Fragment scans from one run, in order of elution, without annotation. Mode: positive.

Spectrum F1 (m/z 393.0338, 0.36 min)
#m/z	Intensity
110.9748	0.043
128.9870	0.025
131.9743	0.020
138.9706	0.085
156.9809	0.870
157.9846	0.061
158.9831	0.026
174.9913	1.000
175.9933	0.026
178.9943	0.022
193.0019	0.648
194.0036	0.056
195.0044	0.021
210.9898	0.026
211.0123	0.094
214.9602	0.025
232.9695	0.026
256.9976	0.043
273.9868	0.025
275.0060	0.269
277.0137	0.027
293.0169	0.172

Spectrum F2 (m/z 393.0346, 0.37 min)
#m/z	Intensity
110.9757	0.042
138.9702	0.062
150.9680	0.028
156.9810	1.000
157.9831	0.042
172.9516	0.051
174.9913	0.927
192.9666	0.029
193.0013	0.596
211.0137	0.097
216.9805	0.030
256.9923	0.045
275.0059	0.232
293.0161	0.110

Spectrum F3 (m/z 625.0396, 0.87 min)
#m/z	Intensity
331.9557	0.017
351.9613	0.012
393.9716	0.024
413.9789	0.019
415.9744	0.020
455.9875	0.023
475.9939	0.028
477.9901	0.047
540.0068	0.125
541.0094	0.016
558.0189	0.044
622.0294	1.000
623.0322	0.192

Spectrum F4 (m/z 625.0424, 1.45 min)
#m/z	Intensity
331.9547	0.016
351.9606	0.011
393.9713	0.030
413.9785	0.021
415.9738	0.015
455.9883	0.023
475.9935	0.027
477.9910	0.049
540.0061	0.117
541.0075	0.017
558.0174	0.038
622.0292	1.000
623.0325	0.180

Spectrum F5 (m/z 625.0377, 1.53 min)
#m/z	Intensity
331.9552	0.010
393.9706	0.024
413.9774	0.017
415.9731	0.012
455.9882	0.019
475.9932	0.027
477.9900	0.048
540.0056	0.118
541.0115	0.013
558.0165	0.038
622.0287	1.000
623.0316	0.192

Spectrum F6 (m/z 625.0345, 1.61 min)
#m/z	Intensity
331.9545	0.014
393.9718	0.026
413.9778	0.018
415.9703	0.017
455.9882	0.027
475.9937	0.034
477.9885	0.048
540.0052	0.125
541.0092	0.018
558.0151	0.040
622.0278	1.000
623.0314	0.200

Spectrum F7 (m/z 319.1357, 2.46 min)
#m/z	Intensity
261.1315	0.265
319.1353	1.000

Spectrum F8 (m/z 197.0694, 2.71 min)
#m/z	Intensity
104.0488	0.177
107.0611	0.051
118.0523	0.068
122.0032	0.046
123.0800	0.063
131.0609	0.190
133.0746	0.128
134.0073	0.111
135.0121	0.048
135.0533	0.099
147.0538	0.284
149.0164	0.119
151.0327	0.799
152.0352	0.101
153.0272	0.069
156.9679	0.049
158.9662	0.046
174.9722	0.180
176.9800	0.058
179.0275	1.000
180.0321	0.066
181.0222	0.063

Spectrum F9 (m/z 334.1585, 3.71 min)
#m/z	Intensity
79.0555	0.050
163.0352	0.053
164.0393	0.685
165.0480	1.000
166.0502	0.156
299.1204	0.063
316.1496	0.190
317.1332	0.446
318.1315	0.093
319.1332	0.058
334.1561	0.257

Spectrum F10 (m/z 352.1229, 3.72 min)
#m/z	Intensity
91.0560	0.011
118.0652	0.037
128.0518	0.018
133.0779	0.010
143.0569	0.013
145.0410	0.011
145.0760	1.000
146.0767	0.104
147.0531	0.012
161.0827	0.010
163.0331	0.038
164.0359	0.011
165.0486	0.116
166.0502	0.012
171.0559	0.113
179.0470	0.012
188.0814	0.024
189.0915	0.016
274.1230	0.010
293.1337	0.010

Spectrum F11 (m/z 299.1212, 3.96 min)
#m/z	Intensity
91.0567	0.074
115.0541	0.226
117.0708	0.289
118.0756	0.078
163.0320	0.356
164.0389	0.376
165.0474	1.000
166.0503	0.107
167.0445	0.071
177.1314	0.029
239.0853	0.028
248.1342	0.039
281.1093	0.583
282.1141	0.133
283.1088	0.037

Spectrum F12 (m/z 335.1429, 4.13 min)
#m/z	Intensity
149.0098	0.051
164.0401	0.938
165.0473	1.000
166.0363	0.051
166.0523	0.092
167.0425	0.052
249.1154	0.048
260.1172	0.058
317.1324	0.262
318.1317	0.078
335.1438	0.573

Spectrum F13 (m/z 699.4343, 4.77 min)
#m/z	Intensity
211.0663	0.045
247.0889	0.060
251.1267	0.036
269.1054	0.036
295.1525	0.051
333.1775	0.047
351.1857	0.048
353.2315	0.102
354.2246	0.038
367.1921	0.043
369.1952	1.000
370.1979	0.299
387.2049	0.806
388.2092	0.103
389.2112	0.045
425.1992	0.043
697.4134	0.034
699.4299	0.129

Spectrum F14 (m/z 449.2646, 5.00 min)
#m/z	Intensity
84.0882	0.059
93.0709	0.084
95.0882	0.064
107.0866	0.060
121.0395	0.128
137.0465	0.081
139.0504	1.000
140.0533	0.093
162.1014	0.057
165.1283	0.048
285.1028	0.072
293.2041	0.062
431.2499	0.142
449.2634	0.621

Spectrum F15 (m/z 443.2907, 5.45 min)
#m/z	Intensity
97.0661	0.021
119.0862	0.030
123.0450	0.020
123.0798	0.032
131.0016	0.022
133.0759	1.000
133.1011	0.041
134.0795	0.049
139.1103	0.030
147.1219	0.029
159.0913	0.024
165.0509	0.017
165.1219	0.027
171.0308	0.025
209.1141	0.020
274.1467	0.020
293.1751	0.020
443.2911	0.702

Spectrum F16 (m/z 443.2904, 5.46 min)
#m/z	Intensity
67.0585	0.022
91.0560	0.040
95.0856	0.043
97.0665	0.020
107.0500	0.023
111.0803	0.020
119.0825	0.025
121.1010	0.027
123.0425	0.024
123.1163	0.022
125.0934	0.023
133.0759	1.000
134.0800	0.124
137.0551	0.040
139.0751	0.032
139.1127	0.028
151.1110	0.030
157.1031	0.021
161.0970	0.028
173.0932	0.021
402.2472	0.022
443.2906	0.716

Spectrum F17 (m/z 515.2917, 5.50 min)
#m/z	Intensity
123.0789	0.068
137.0557	0.056
157.1035	0.054
177.0485	0.059
193.1252	0.115
205.0791	0.573
209.0826	0.061
211.1313	0.218
237.1035	0.133
293.2088	0.049
316.9906	0.049
515.2935	1.000

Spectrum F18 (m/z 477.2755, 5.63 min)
#m/z	Intensity
79.0549	0.027
97.1014	0.031
119.0867	0.032
121.1069	0.030
133.0756	0.036
149.0979	0.029
157.0958	0.040
163.1185	0.029
165.0479	1.000
166.0508	0.141
167.0431	0.035
193.1215	0.077
211.1344	0.073
247.1237	0.035
277.2192	0.058
345.1596	0.030
441.2593	0.030
459.2685	0.160
460.2712	0.096
461.2711	0.036
475.2599	0.226
477.2741	0.065

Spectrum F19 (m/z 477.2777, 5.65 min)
#m/z	Intensity
109.1027	0.027
119.0871	0.021
133.0759	0.034
137.0583	0.026
147.1166	0.032
165.0477	1.000
166.0525	0.110
167.0471	0.022
175.1086	0.024
181.0870	0.019
193.1214	0.082
211.1329	0.151
212.1397	0.020
247.1256	0.032
277.2150	0.039
293.2093	0.028
301.1359	0.025
457.2546	0.020
459.2653	0.164
460.2682	0.046
475.2614	0.287
477.2717	0.040

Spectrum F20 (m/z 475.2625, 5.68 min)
#m/z	Intensity
81.0338	0.029
119.0877	0.029
125.0961	0.029
133.0737	0.036
135.1178	0.038
139.1112	0.072
147.1136	0.040
155.1076	0.042
157.0999	0.033
165.0483	1.000
166.0535	0.058
175.1105	0.061
189.0476	0.033
193.1226	0.171
211.1337	0.201
212.1373	0.029
277.2149	0.027
293.2136	0.041
457.2503	0.060
459.2709	0.120
460.2650	0.049
475.2607	0.544

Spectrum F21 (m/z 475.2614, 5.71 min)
#m/z	Intensity
81.0339	0.079
109.1003	0.109
123.0434	0.040
133.1002	0.035
137.0567	0.031
139.0073	0.035
139.1104	0.216
155.1084	0.074
159.1145	0.044
163.1113	0.040
165.0484	1.000
165.1269	0.038
166.0504	0.084
167.0421	0.037
175.1129	0.060
193.1230	0.122
194.1246	0.045
211.1332	0.245
212.1355	0.046
459.2712	0.081
473.2394	0.033
475.2641	0.816

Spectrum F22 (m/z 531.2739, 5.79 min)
#m/z	Intensity
107.0871	0.012
111.0451	0.015
117.0688	0.028
118.0836	0.018
119.0858	1.000
120.0895	0.110
121.0925	0.015
129.0551	0.016
133.0643	0.144
135.0821	0.059
165.0493	0.012
171.1163	0.012
173.0952	0.017
179.0639	0.012
205.0778	0.014
211.0944	0.012
243.1104	0.014
263.1288	0.061
264.1287	0.023
437.1918	0.029
438.1905	0.010
529.2473	0.014

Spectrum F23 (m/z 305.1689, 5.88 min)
#m/z	Intensity
132.0681	0.031
150.0241	0.020
163.0304	0.031
164.0399	1.000
165.0477	0.984
166.0500	0.145
167.0435	0.024
305.1682	0.411

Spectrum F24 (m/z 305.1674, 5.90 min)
#m/z	Intensity
107.0772	0.031
163.0318	0.084
164.0406	0.923
165.0473	1.000
166.0498	0.124
167.0437	0.047
189.0416	0.022
303.3103	0.038
305.1686	0.455

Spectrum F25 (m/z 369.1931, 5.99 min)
#m/z	Intensity
93.0680	0.136
101.0604	0.147
105.0684	0.138
123.0396	0.222
163.0314	0.761
163.1119	0.313
164.0377	0.258
165.0489	0.298
179.0678	0.138
181.0872	0.244
189.0481	0.193
191.1409	0.277
227.1759	0.136
237.1095	0.178
257.0739	0.366
268.2638	0.152
279.1219	0.148
313.1370	1.000
314.1355	0.505
315.1274	0.152
335.2256	0.307

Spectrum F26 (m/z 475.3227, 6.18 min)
#m/z	Intensity
107.0857	0.015
165.0470	0.067
189.0508	0.010
197.0485	0.016
209.0758	0.011
365.1366	0.011
457.2410	0.013
458.2520	0.014
473.2389	0.011
475.3241	1.000

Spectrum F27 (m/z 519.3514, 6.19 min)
#m/z	Intensity
164.0422	0.058
165.0496	0.015
173.0971	0.014
205.0785	0.152
206.0795	0.021
223.0949	0.017
343.1345	0.015
349.1678	0.018
499.3144	0.016
517.3062	0.028
519.3508	1.000

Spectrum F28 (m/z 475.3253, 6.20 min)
#m/z	Intensity
123.0806	0.031
137.0588	0.033
165.0474	0.111
333.1660	0.030
355.1762	0.032
457.2549	0.037
473.2485	0.031
475.3246	1.000

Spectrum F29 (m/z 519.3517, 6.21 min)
#m/z	Intensity
164.0377	0.075
165.0483	0.055
181.0849	0.043
195.0262	0.030
205.0792	0.260
206.0844	0.070
349.1597	0.042
367.1769	0.029
517.3071	0.074
519.3491	1.000

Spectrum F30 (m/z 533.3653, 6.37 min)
#m/z	Intensity
123.0881	0.036
164.0408	0.053
165.0482	0.034
205.0808	0.073
255.1219	0.030
357.1442	0.100
477.2964	0.058
499.2886	0.051
533.3672	1.000

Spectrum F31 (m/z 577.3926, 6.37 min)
#m/z	Intensity
524.3493	0.045
529.2741	0.041
545.2545	0.055
575.3342	0.130
577.3924	1.000

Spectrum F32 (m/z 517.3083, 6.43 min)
#m/z	Intensity
123.0407	0.061
137.0593	0.054
164.0415	0.201
165.0501	0.077
181.0822	0.105
191.0632	0.072
195.0992	0.070
197.0792	0.093
205.0791	1.000
206.0812	0.180
207.0833	0.073
499.2989	0.159

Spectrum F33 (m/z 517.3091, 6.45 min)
#m/z	Intensity
99.0447	0.040
123.0421	0.080
137.0591	0.050
157.0171	0.050
164.0410	0.239
165.0471	0.086
205.0788	1.000
206.0804	0.099
237.1095	0.051
383.2150	0.039
477.2891	0.033
481.2839	0.040
499.2953	0.151
500.3022	0.041
517.3082	0.245

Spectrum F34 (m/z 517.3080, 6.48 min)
#m/z	Intensity
123.0410	0.040
163.0323	0.019
164.0407	0.188
165.0453	0.037
205.0792	1.000
206.0807	0.054
207.0741	0.040
269.1367	0.025
315.2449	0.019
341.1981	0.023
481.2883	0.021
482.2998	0.022
498.3228	0.018
499.2977	0.043
500.3122	0.031
517.3100	0.169

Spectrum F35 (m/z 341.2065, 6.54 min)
#m/z	Intensity
81.0547	0.016
81.0702	0.015
82.0667	0.055
93.0679	0.017
95.0862	0.042
96.0830	0.027
109.0854	0.014
109.0992	0.017
121.1011	0.028
123.0420	0.014
139.1127	0.014
203.0623	0.014
209.0791	0.017
250.2515	0.116
251.2531	0.021
262.2535	1.000
263.2547	0.317
264.2651	0.076
280.2612	0.048
281.2625	0.025
323.2003	0.015
341.2040	0.034

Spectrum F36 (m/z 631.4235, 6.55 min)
#m/z	Intensity
137.0533	0.040
181.0824	0.054
195.0969	0.056
207.1012	0.033
223.0881	0.040
295.1516	0.060
317.1783	0.343
318.1797	0.061
335.1902	1.000
336.1955	0.150
337.1963	0.047
353.2019	0.724
354.2055	0.244
371.2093	0.041
629.3484	0.043

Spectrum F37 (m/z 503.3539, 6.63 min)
#m/z	Intensity
95.0531	0.020
97.0666	0.018
123.0405	0.020
181.0782	0.019
503.3555	1.000

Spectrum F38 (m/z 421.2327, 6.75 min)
#m/z	Intensity
146.9818	0.524
193.0848	0.097
203.0451	0.127
221.0556	0.287
228.1374	0.055
250.2519	0.076
264.7577	0.057
293.1141	0.057
321.1436	0.566
333.1729	0.203
334.1732	0.055
335.1909	0.057
339.1906	0.061
351.1851	0.239
352.1838	0.052
361.2330	0.060
369.1976	0.277
370.1995	0.090
419.1820	0.532
421.2303	1.000

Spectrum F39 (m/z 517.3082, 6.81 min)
#m/z	Intensity
95.0876	0.025
105.0700	0.022
119.0869	0.027
121.0607	0.028
123.0419	0.022
137.0569	0.032
164.0393	0.120
165.0427	0.028
195.0972	0.025
205.0787	1.000
206.0791	0.093
207.0784	0.038
237.1074	0.045
317.2085	0.029
325.1605	0.023
339.1870	0.022
353.2242	0.024
369.1809	0.024
499.3020	0.117
500.3018	0.042
515.2941	0.118
517.3085	0.068

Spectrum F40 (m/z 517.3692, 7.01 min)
#m/z	Intensity
123.0422	0.039
135.1148	0.025
157.0190	0.025
181.0839	0.035
193.0850	0.029
195.0998	0.030
205.0777	0.407
206.0872	0.026
207.0772	0.027
499.2977	0.058
500.3099	0.029
515.2033	0.025
515.3011	0.032
517.3724	1.000

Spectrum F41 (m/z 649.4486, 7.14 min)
#m/z	Intensity
181.0856	0.046
277.2151	0.033
647.4424	0.026
649.4510	1.000

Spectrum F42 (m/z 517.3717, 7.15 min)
#m/z	Intensity
111.0474	0.025
123.0420	0.042
205.0800	0.138
206.0816	0.027
237.1082	0.041
331.1487	0.029
385.1728	0.027
515.2826	0.024
515.3411	0.027
517.3727	1.000

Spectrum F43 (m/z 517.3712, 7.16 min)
#m/z	Intensity
85.1018	0.018
165.0508	0.019
175.0303	0.020
205.0798	0.116
206.0841	0.021
231.0391	0.018
267.1223	0.018
385.1815	0.029
441.2208	0.019
499.3057	0.022
515.2914	0.030
517.3712	1.000

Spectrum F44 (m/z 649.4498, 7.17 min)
#m/z	Intensity
309.1661	0.057
339.1273	0.052
355.2785	0.065
385.1823	0.072
589.2908	0.051
647.4457	0.066
649.4501	1.000

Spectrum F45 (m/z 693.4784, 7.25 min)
#m/z	Intensity
301.1195	0.046
691.3698	0.058
691.4385	0.055
693.4767	1.000

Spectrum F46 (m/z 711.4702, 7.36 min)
#m/z	Intensity
195.1016	0.046
223.0986	0.048
329.1620	0.057
708.4969	0.061
711.4652	1.000

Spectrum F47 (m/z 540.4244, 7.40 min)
#m/z	Intensity
81.0725	0.030
102.0923	0.144
123.0413	0.027
123.1164	0.201
124.1181	0.023
174.1288	0.028
177.0892	0.025
179.1049	0.041
181.0873	0.023
195.1004	0.031
221.1159	0.038
251.1302	0.035
283.2616	0.433
284.2661	0.071
300.2919	0.024
340.3207	1.000
341.3208	0.230
342.3241	0.050
366.3337	0.036
367.3433	0.036
422.4023	0.025
540.4248	0.146

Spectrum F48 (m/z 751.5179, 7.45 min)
#m/z	Intensity
115.0766	0.027
123.0400	0.031
209.0792	0.027
237.1107	0.034
749.4419	0.034
751.5152	1.000

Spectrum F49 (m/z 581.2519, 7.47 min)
#m/z	Intensity
137.0576	0.062
139.0765	0.055
183.0318	0.038
249.1546	0.051
277.1408	0.046
279.1267	0.044
293.1440	0.047
340.3256	0.073
460.3695	0.046
578.4818	0.044
579.2389	0.043
579.3146	0.092
579.3837	0.422
579.4802	0.044
581.2502	1.000

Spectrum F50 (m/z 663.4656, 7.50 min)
#m/z	Intensity
209.0754	0.029
221.1175	0.020
237.1077	0.018
309.1642	0.018
376.3171	0.023
603.2374	0.043
661.3851	0.019
663.4641	1.000

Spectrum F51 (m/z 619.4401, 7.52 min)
#m/z	Intensity
269.9388	0.049
274.9354	0.044
287.9464	0.055
289.9460	0.044
290.9281	0.057
292.9223	0.046
331.9543	0.095
333.9512	0.058
351.9606	0.096
353.9589	0.070
393.9701	0.254
413.9762	0.167
415.9727	0.117
455.9861	0.198
457.9849	0.085
475.9934	0.155
477.9895	0.362
540.0057	1.000
541.0073	0.116
558.0186	0.354
581.2554	0.153
619.4402	0.837

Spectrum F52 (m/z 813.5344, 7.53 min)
#m/z	Intensity
339.1533	0.042
810.5745	0.055
813.5330	1.000

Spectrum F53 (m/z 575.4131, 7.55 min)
#m/z	Intensity
80.9472	0.032
123.0394	0.036
181.0845	0.033
295.1540	0.020
459.2159	0.021
573.3812	0.024
575.4141	1.000

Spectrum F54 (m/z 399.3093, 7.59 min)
#m/z	Intensity
109.1003	0.038
123.0422	0.061
123.0833	0.054
169.0427	0.042
173.0885	0.043
175.0140	0.041
195.1069	0.038
209.0813	0.044
237.1157	0.088
342.2097	0.039
399.3079	1.000

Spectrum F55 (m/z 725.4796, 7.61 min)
#m/z	Intensity
237.1121	0.043
253.1039	0.047
265.1027	0.037
351.1786	0.041
725.4814	1.000

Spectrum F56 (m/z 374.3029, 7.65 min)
#m/z	Intensity
165.0468	0.203
374.3020	1.000

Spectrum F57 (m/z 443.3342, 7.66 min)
#m/z	Intensity
123.0822	0.036
165.0547	0.067
181.0842	0.046
251.1272	0.035
253.1380	0.037
295.1523	0.034
443.3358	1.000

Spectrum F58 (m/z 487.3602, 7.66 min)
#m/z	Intensity
80.9486	0.036
123.0408	0.080
179.0681	0.040
485.1107	0.187
485.3577	0.039
487.3600	1.000

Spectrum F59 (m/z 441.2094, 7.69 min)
#m/z	Intensity
121.0636	0.340
123.0417	1.000
123.0828	0.415
165.0474	0.314
181.0840	0.337
223.0892	0.261
235.1318	0.346
237.1078	0.539
251.1252	0.252
255.1230	0.405
265.1060	0.271
265.1373	0.248
269.1385	0.274
439.1932	0.386
439.2334	0.255

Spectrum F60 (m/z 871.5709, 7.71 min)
#m/z	Intensity
123.0415	0.036
325.1562	0.045
871.5789	1.000

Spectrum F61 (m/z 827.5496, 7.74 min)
#m/z	Intensity
123.0407	0.039
253.0993	0.034
827.5500	1.000

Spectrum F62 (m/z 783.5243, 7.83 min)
#m/z	Intensity
195.0997	0.041
209.0781	0.041
237.1156	0.045
249.1106	0.044
781.5065	0.051
783.5277	1.000

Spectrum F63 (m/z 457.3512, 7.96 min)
#m/z	Intensity
113.0584	0.042
123.0408	0.090
123.0796	0.109
179.0698	0.044
181.0788	0.044
183.0629	0.048
193.0812	0.059
197.0764	0.046
209.0767	0.055
237.1084	0.054
267.1214	0.053
325.1659	0.043
457.3497	1.000

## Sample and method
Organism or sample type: Rhinoceros unicornis
Acquired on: maXis
Preparation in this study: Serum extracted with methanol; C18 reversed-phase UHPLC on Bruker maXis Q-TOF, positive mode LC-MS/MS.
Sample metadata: material: serum; extract: methanol; treatment: digested
Title: SD Zoo - Rhino serum - 2020
MassIVE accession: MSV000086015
